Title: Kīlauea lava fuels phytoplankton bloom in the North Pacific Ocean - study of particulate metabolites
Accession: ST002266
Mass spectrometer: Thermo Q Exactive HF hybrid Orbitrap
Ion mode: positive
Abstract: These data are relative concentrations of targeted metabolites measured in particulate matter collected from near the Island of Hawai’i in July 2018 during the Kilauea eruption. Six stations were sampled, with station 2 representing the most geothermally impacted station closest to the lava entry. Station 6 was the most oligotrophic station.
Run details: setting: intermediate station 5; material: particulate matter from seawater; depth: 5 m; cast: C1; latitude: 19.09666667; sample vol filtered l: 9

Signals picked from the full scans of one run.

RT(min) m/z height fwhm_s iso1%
1.95 170.0599 4.7e4 3 -
1.95 114.4976 4.1e4 35 -
1.95 101.5280 3.9e4 3 -
1.95 273.0718 3.8e4 2 -
1.95 227.0790 2.3e5 3 -
1.95 146.0600 2.3e5 3 19
1.95 144.0808 1.3e5 3 -
1.95 159.9647 7.7e4 98 -
1.95 249.0610 5.7e4 2 -
1.95 129.0525 3.3e4 13 -
1.96 227.1753 9.8e4 3 -
1.96 130.0652 8.4e4 4 -
1.96 108.5179 5.2e4 13 -
1.96 214.8997 3.6e4 7 -
1.96 111.5221 6.4e4 5 -
1.97 180.5745 7.1e4 3 -
1.98 160.0227 5.5e4 3 -
1.98 130.0864 3.6e4 19 -
1.99 135.9454 3.4e4 11 -
1.99 99.0141 9.0e4 8 -
1.99 244.9015 3.3e4 17 -
2.01 183.9884 6.5e4 8 -
2.01 361.1982 4.1e4 3 -
2.01 246.1700 6.0e4 6 -
2.01 214.1152 5.1e4 27 -
2.01 250.8037 3.7e4 10 -
2.01 193.0131 3.6e4 3 -
2.02 181.1027 3.4e4 4 -
2.02 111.5221 5.7e4 4 -
2.02 293.8549 3.7e4 21 -
2.02 167.0701 3.5e4 9 -
2.03 186.9809 7.3e4 132 -
2.03 172.9962 4.4e4 9 -
2.03 180.5747 7.2e4 10 -
2.03 256.8207 4.2e4 6 -
2.03 192.8453 3.4e4 25 -
2.04 438.1889 7.6e4 4 -
2.06 150.0852 2.0e5 3 16
2.06 168.0957 1.7e5 3 -
2.06 160.0228 6.2e4 8 -
2.06 167.0338 5.3e4 5 -
2.06 210.9977 5.2e4 4 -
2.06 190.0776 4.9e4 3 -
2.06 189.0159 3.3e4 3 -
2.07 149.9561 4.4e4 26 -
2.07 208.1332 3.6e4 5 -
2.07 171.9593 3.4e4 14 -
2.09 111.5219 5.7e4 1 -
2.09 214.8998 4.0e4 3 -
2.09 213.2837 3.7e4 3 -
2.09 104.0090 3.5e4 36 -
2.10 372.2593 4.3e5 3 17
2.10 141.9835 9.1e4 4 -
2.10 365.1573 8.1e4 4 -
2.10 94.5470 2.1e5 21 -
2.10 200.9912 6.2e4 24 -
2.11 173.9595 3.8e4 25 -
2.11 151.0964 3.4e4 17 -
2.11 215.9833 3.4e4 16 -
2.12 94.5464 2.1e5 6 -
2.12 231.1703 4.1e4 3 -
2.12 298.0968 2.1e5 3 12
2.12 314.0917 1.2e5 3 -
2.12 186.1124 8.2e4 3 -
2.12 111.5218 6.0e4 3 -
2.12 169.0858 5.3e4 69 -
2.13 123.0806 6.7e4 30 -
2.13 253.1910 6.4e4 3 -
2.13 151.0753 4.8e4 59 -
2.13 409.2044 4.5e4 6 -
2.13 126.0055 3.9e4 29 -
2.13 141.9835 8.4e4 2 -
2.13 183.0628 4.9e4 4 -
2.13 108.0448 3.6e4 5 -
2.13 240.0543 3.5e4 3 -
2.13 112.5199 3.3e4 2 -
2.14 404.2490 1.1e5 7 -
2.14 136.0757 4.4e4 19 -
2.14 167.0702 3.7e4 9 -
2.14 101.0533 3.7e4 15 -
2.15 99.0141 8.0e4 12 -
2.15 90.5074 4.3e4 9 -
2.15 226.8908 3.5e4 19 -
2.16 98.0140 5.7e4 19 -
2.16 245.1860 3.4e4 2 -
2.17 151.9785 4.6e4 37 -
2.17 282.1158 3.9e4 2 -
2.17 127.9668 3.3e4 3 -
2.17 358.2071 2.1e5 3 18
2.17 363.1626 8.9e4 4 -
2.18 94.5464 2.3e5 7 -
2.18 111.5221 5.9e4 6 -
2.19 172.9962 4.7e4 4 -
2.20 227.1753 6.6e5 4 13
2.20 122.0195 3.9e5 81 -
2.20 249.1573 7.0e4 4 -
2.20 141.9835 8.6e4 9 -
2.20 176.9539 3.3e4 14 -
2.21 216.0957 1.4e5 26 -
2.23 180.0995 7.0e4 7 -
